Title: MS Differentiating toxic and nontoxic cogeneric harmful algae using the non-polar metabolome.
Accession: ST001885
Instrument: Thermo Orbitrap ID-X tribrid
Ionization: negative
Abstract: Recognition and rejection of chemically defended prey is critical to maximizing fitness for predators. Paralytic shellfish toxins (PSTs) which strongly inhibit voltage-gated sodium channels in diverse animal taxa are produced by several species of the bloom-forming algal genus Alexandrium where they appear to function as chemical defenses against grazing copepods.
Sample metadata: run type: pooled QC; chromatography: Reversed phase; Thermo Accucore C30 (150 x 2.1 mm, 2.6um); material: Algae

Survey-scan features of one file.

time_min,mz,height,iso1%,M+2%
4.13,195.811,4.0e5,-,-
4.13,721.460,2.2e5,59,30
4.13,649.577,2.0e5,-,-
4.13,745.526,1.6e5,-,-
4.13,516.428,1.3e5,-,-
4.14,1034.525,5.6e5,70,23
4.14,751.496,2.0e5,45,-
4.14,622.460,1.9e5,38,-
4.14,170.833,1.5e5,-,-
4.14,168.836,1.3e5,-,-
4.14,358.994,1.1e5,-,-
4.14,991.581,1.0e5,72,-
4.15,1571.055,2.7e5,98,89
4.15,637.577,2.5e5,-,-
4.15,702.484,2.0e5,-,-
4.15,1597.070,1.4e5,90,70
4.15,887.518,1.3e5,69,-
4.15,700.482,1.2e5,-,-
4.16,845.545,2.9e5,55,-
4.16,702.531,1.9e5,40,-
4.16,845.467,1.9e5,71,-
4.16,700.476,1.1e5,-,-
4.16,1060.595,1.0e5,-,-
4.16,583.038,1.0e5,-,-
4.17,890.525,4.1e5,52,23
4.17,858.610,2.9e5,50,-
4.17,812.509,2.2e5,57,37
4.17,1600.078,1.9e5,77,40
4.17,776.532,1.7e5,52,-
4.17,999.534,1.3e5,-,-
4.18,889.549,3.0e5,64,-
4.18,701.488,2.2e5,48,-
4.18,1176.271,1.6e5,69,-
4.19,825.494,3.1e5,43,-
4.19,936.515,2.0e5,51,-
4.19,762.508,1.8e5,45,-
4.20,779.504,4.2e5,45,-
4.20,1175.270,1.1e5,-,-
4.21,847.558,3.5e5,62,-
4.21,870.610,2.8e5,57,-
4.21,870.592,2.5e5,41,-
4.21,662.476,1.5e5,38,-
4.21,861.560,1.4e5,43,-
4.21,505.011,1.1e5,-,-
4.22,838.569,4.1e5,46,-
4.22,878.561,3.3e5,53,-
4.22,961.611,1.8e5,60,-
4.22,764.568,1.2e5,-,-
4.22,645.450,1.1e5,-,-
4.22,368.999,1.1e5,-,-
4.22,821.542,3.0e5,-,-
4.22,758.519,1.5e5,-,-
4.22,800.545,1.4e5,59,-
4.23,724.573,3.0e5,60,-
4.23,610.460,2.9e5,46,36
4.23,734.467,2.7e5,58,-
4.23,727.515,2.6e5,47,-
4.23,345.104,2.1e5,-,-
4.23,771.518,1.4e5,57,-
4.23,758.579,1.4e5,43,-
4.24,621.582,3.1e5,-,-
4.24,495.443,3.1e5,-,-
4.24,535.474,2.8e5,-,-
4.24,917.544,2.2e5,68,-
4.24,1015.529,1.8e5,69,-
4.24,673.449,1.4e5,-,-
4.24,700.484,1.3e5,-,-
4.24,779.604,1.3e5,-,-
4.24,908.611,1.1e5,-,-
4.24,699.466,1.1e5,-,-
4.24,593.515,1.0e5,-,-
4.25,574.483,5.9e5,28,-
4.25,832.616,5.7e5,60,14
4.25,527.412,4.3e5,37,-
4.25,945.577,3.0e5,56,-
4.25,701.500,2.2e5,-,-
4.25,743.532,1.8e5,-,-
4.25,767.531,1.8e5,-,-
4.25,969.524,1.6e5,70,-
4.26,1029.596,3.6e5,79,27
4.26,623.536,3.2e5,41,-
4.26,674.468,3.2e5,-,-
4.26,760.513,2.3e5,50,-
4.26,465.432,1.5e5,-,-
4.27,1369.981,4.5e5,93,47
4.27,697.460,4.0e5,49,38
4.27,1057.576,3.0e5,73,35
4.27,495.454,2.1e5,37,-
4.27,846.610,1.5e5,-,-
4.27,789.510,1.5e5,-,-
4.27,631.458,1.4e5,-,-
4.27,536.478,1.2e5,-,-
4.27,933.517,1.0e5,-,-
4.27,1550.087,1.0e5,-,-
4.28,630.477,6.4e5,40,-
4.28,563.540,5.8e5,51,-
4.28,787.514,4.5e5,-,-
4.28,1287.733,4.4e5,72,30
4.28,383.353,3.0e5,17,-
4.28,911.520,2.8e5,58,-
4.28,565.556,2.4e5,40,-
4.28,999.534,2.1e5,84,34
4.28,819.484,2.1e5,53,-
4.28,949.620,1.8e5,63,-
4.28,578.478,1.7e5,-,-
4.28,248.961,1.6e5,-,-
4.28,1397.973,1.4e5,106,56
4.28,496.446,1.3e5,-,-
4.28,652.596,1.2e5,-,-
4.28,693.542,1.1e5,-,-
4.28,627.484,1.1e5,-,-
4.29,821.467,3.3e5,57,20
4.29,714.493,2.9e5,39,-
4.29,633.582,1.6e5,-,-
4.29,1065.635,1.6e5,59,-
4.29,922.551,1.5e5,64,-
4.29,651.558,1.3e5,-,-
4.30,1041.545,3.7e5,79,-
4.30,806.542,3.0e5,50,-
4.30,600.499,2.4e5,56,-
4.30,760.483,1.6e5,51,-
4.31,1423.053,2.1e5,98,-
4.31,760.523,1.0e5,-,-
4.32,1333.000,1.3e5,125,-
4.33,1272.017,2.4e5,89,-
4.33,195.811,2.2e5,-,-
4.33,636.476,2.0e5,52,-
4.33,690.498,1.0e5,-,-
4.34,714.508,4.9e5,41,-
4.34,1342.025,2.6e5,102,54
4.34,197.808,2.6e5,-,-
4.34,830.592,2.5e5,46,-
4.34,638.581,1.3e5,-,-
4.34,199.805,1.3e5,-,-
4.34,172.830,1.3e5,-,-
4.34,1364.007,1.3e5,-,-
4.34,529.427,3.5e5,36,-
4.34,170.833,2.7e5,-,-
4.34,806.484,2.2e5,45,-
4.34,872.626,1.4e5,55,-
4.34,866.600,1.0e5,-,-
4.35,823.558,2.4e5,48,-
4.35,481.463,2.1e5,-,-
4.35,702.531,1.4e5,-,-
4.35,890.567,1.3e5,60,-
4.36,677.609,5.2e5,-,-
4.36,679.490,5.0e5,32,-
4.36,1383.016,5.0e5,87,48
4.36,632.456,3.4e5,54,-
4.36,621.583,1.9e5,-,-
4.36,467.448,1.7e5,-,-
4.36,168.836,1.6e5,-,-
4.36,521.470,1.5e5,-,-
4.36,223.029,1.1e5,-,-
4.36,853.563,1.0e5,-,-
4.37,743.532,6.6e5,34,12
4.37,675.568,5.4e5,40,17
4.37,1498.006,2.9e5,91,51
4.37,749.473,2.8e5,55,-
4.37,869.500,2.6e5,54,-
4.37,509.459,2.2e5,-,-
4.37,549.490,1.7e5,-,-
4.37,633.485,1.3e5,-,-
4.37,1524.004,1.2e5,82,-
4.37,647.598,1.1e5,-,-
4.37,607.530,1.1e5,-,-
4.37,1497.011,1.0e5,-,-
4.37,852.585,9.9e4,-,-
4.38,971.554,3.6e5,55,25
4.38,578.479,2.5e5,46,-
4.38,774.495,2.0e5,58,-
4.38,611.452,1.9e5,48,-
4.38,483.454,1.9e5,-,-
4.38,664.597,1.1e5,-,-
4.38,764.512,1.1e5,59,-
4.38,797.558,1.1e5,-,-
4.38,725.532,1.0e5,-,-
4.39,705.531,1.9e5,50,-
4.40,740.547,5.2e5,64,15
4.40,781.547,2.6e5,46,-
4.40,981.488,2.3e5,61,-
4.40,1260.017,1.6e5,94,-
4.40,255.233,1.1e5,-,-
4.41,721.503,3.6e5,50,-
4.41,658.472,3.3e5,38,-
4.41,1027.566,3.0e5,87,-
4.41,239.060,2.9e5,-,-
4.41,1347.959,1.6e5,122,-
4.41,367.264,1.5e5,-,-
4.41,719.452,1.5e5,55,-
4.42,772.522,2.6e5,-,-
4.42,746.488,2.2e5,-,-
4.42,1099.664,2.2e5,56,-
4.42,479.448,2.1e5,-,-
4.42,1354.999,1.7e5,89,-
4.42,1288.038,1.4e5,-,-
4.42,713.492,1.2e5,-,-
4.42,766.505,1.2e5,-,-
4.42,1197.911,1.2e5,-,-
4.42,728.547,1.1e5,-,-
